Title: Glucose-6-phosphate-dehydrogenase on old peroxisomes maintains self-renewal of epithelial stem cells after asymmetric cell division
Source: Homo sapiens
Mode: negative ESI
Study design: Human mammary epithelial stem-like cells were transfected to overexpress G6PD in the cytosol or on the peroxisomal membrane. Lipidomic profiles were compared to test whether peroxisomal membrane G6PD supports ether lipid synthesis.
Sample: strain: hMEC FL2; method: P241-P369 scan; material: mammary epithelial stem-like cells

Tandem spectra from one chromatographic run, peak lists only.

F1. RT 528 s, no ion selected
ions <- data.frame(mz = c(925.0000, 895.9000, 887.8000, 882.8000, 866.7000, 848.1000, 832.2000, 813.4000, 802.9000, 797.1000),
  intensity = c(59, 59, 59, 83, 59, 59, 100, 59, 59, 59))

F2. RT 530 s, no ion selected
ions <- data.frame(mz = c(944.3000, 903.2000, 900.0000, 866.0000, 860.2000, 855.9000, 832.7000, 819.1000, 803.6000, 763.3000),
  intensity = c(79, 79, 82, 79, 79, 100, 79, 87, 79, 80))

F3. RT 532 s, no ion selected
ions <- data.frame(mz = c(939.6000, 912.2000, 879.0000, 857.0000, 852.2000, 846.6000, 833.6000, 825.6000, 777.8000, 768.9000),
  intensity = c(82, 82, 81, 81, 81, 81, 81, 81, 81, 100))

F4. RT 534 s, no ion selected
ions <- data.frame(mz = c(915.6000, 908.1000, 898.6000, 881.1000, 853.2000, 848.1000, 819.7000, 816.0000, 806.2000, 803.9000),
  intensity = c(79, 98, 79, 100, 79, 100, 93, 79, 79, 79))

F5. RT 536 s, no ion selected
ions <- data.frame(mz = c(931.0000, 914.8000, 872.8000, 861.9000, 857.5000, 856.6000, 817.0000, 798.4000, 790.2000, 782.2000),
  intensity = c(79, 79, 79, 87, 100, 79, 79, 79, 79, 79))

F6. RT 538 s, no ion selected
ions <- data.frame(mz = c(925.4000, 917.4000, 888.2000, 875.1000, 872.1000, 869.6000, 828.4000, 816.4000, 762.1000, 752.4000),
  intensity = c(84, 85, 84, 100, 84, 85, 84, 84, 84, 84))

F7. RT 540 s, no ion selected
ions <- data.frame(mz = c(938.8000, 935.4000, 907.4000, 904.2000, 891.3000, 887.2000, 883.2000, 867.1000, 843.8000, 817.3000),
  intensity = c(85, 85, 100, 85, 85, 85, 85, 85, 85, 85))

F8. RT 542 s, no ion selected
ions <- data.frame(mz = c(935.8000, 925.6000, 923.1000, 881.8000, 876.2000, 855.1000, 793.0000, 777.3000, 764.1000, 753.3000),
  intensity = c(61, 86, 100, 87, 61, 61, 61, 93, 61, 77))

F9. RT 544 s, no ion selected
ions <- data.frame(mz = c(921.1000, 914.0000, 885.8000, 870.6000, 842.3000, 830.2000, 817.5000, 798.2000, 764.6000, 750.8000),
  intensity = c(67, 64, 64, 64, 64, 100, 64, 64, 84, 64))

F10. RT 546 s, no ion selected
ions <- data.frame(mz = c(944.3000, 936.2000, 894.3000, 890.3000, 889.5000, 878.2000, 867.8000, 832.3000, 828.2000, 785.5000),
  intensity = c(95, 96, 95, 95, 100, 96, 95, 95, 95, 95))

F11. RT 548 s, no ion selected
ions <- data.frame(mz = c(924.3000, 920.9000, 910.5000, 862.3000, 854.1000, 831.7000, 821.3000, 806.6000, 785.8000, 777.6000),
  intensity = c(91, 100, 91, 92, 91, 91, 91, 91, 91, 91))

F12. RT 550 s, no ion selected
ions <- data.frame(mz = c(913.0000, 857.2000, 832.7000, 826.5000, 820.0000, 816.1000, 807.9000, 807.0000, 792.5000, 752.3000),
  intensity = c(66, 65, 79, 65, 65, 65, 65, 66, 100, 65))
